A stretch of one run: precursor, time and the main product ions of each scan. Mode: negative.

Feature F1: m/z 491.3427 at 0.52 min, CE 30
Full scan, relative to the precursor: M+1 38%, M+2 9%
mz: 175.1153, 433.2639, 434.2656
rel. int.: 2, 100, 18

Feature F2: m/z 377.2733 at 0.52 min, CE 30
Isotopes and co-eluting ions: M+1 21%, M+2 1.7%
mz: 69.9184, 98.9171, 109.1143, 147.8826, 265.0587, 286.1084
rel. int.: 84, 84, 76, 83, 100, 92

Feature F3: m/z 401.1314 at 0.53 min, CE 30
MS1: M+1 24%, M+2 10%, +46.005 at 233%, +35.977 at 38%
mz: 238.9872, 251.0233, 269.0345, 270.0351, 287.0451
rel. int.: 2, 10, 100, 11, 5

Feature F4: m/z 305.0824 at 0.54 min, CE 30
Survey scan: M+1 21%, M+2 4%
mz: 84.0423, 127.0378, 277.0874, 305.0826
rel. int.: 3, 3, 16, 100

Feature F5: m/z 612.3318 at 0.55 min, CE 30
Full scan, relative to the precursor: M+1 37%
mz: 53.9339, 72.9641, 82.8797, 179.0687, 286.7615, 380.9532
rel. int.: 67, 73, 68, 74, 89, 100

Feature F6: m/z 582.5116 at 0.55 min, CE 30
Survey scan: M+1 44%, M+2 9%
mz: 71.1015, 72.0242, 97.0083, 102.0846, 103.1122, 420.7462
rel. int.: 71, 72, 87, 82, 81, 100

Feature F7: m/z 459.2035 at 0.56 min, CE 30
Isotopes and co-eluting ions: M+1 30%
mz: 52.3756, 57.4288, 82.0642, 264.3657, 445.3120
rel. int.: 64, 67, 68, 89, 100

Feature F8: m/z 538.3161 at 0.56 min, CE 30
mz: 53.8920, 53.9478, 88.0406, 95.0740, 256.8772, 416.3183
rel. int.: 65, 70, 84, 75, 90, 100

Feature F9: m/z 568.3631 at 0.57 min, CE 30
mz: 51.5713, 58.4240, 59.2815, 59.7496, 60.0555, 62.2969, 71.4723, 74.4770, 92.6748, 107.1570, 109.6537, 140.0289, 159.3787, 397.4037
rel. int.: 55, 56, 49, 52, 52, 50, 78, 55, 70, 57, 69, 58, 69, 100

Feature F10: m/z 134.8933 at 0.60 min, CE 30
mz: 92.0240, 92.0489, 99.9242, 107.0351, 107.0487, 134.8934
rel. int.: 19, 1, 1, 1, 1, 100

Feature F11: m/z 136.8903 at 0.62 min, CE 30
mz: 92.0492, 93.0331, 94.0283, 99.9244, 136.8905
rel. int.: 4, 54, 4, 1, 100

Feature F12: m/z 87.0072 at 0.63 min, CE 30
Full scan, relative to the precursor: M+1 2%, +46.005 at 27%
mz: 57.0052, 59.0121, 84.1105, 87.0073
rel. int.: 3, 6, 2, 100

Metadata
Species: Mus musculus
Acquired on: Thermo Q Exactive Orbitrap
Study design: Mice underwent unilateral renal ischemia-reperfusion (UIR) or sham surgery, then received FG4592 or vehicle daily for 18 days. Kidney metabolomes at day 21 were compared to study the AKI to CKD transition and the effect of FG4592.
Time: day 21 after surgery
Method: negative mode
Strain: C57BL/6
Treatment: unilateral ischemia-reperfusion (UIR)
Material: kidney
Data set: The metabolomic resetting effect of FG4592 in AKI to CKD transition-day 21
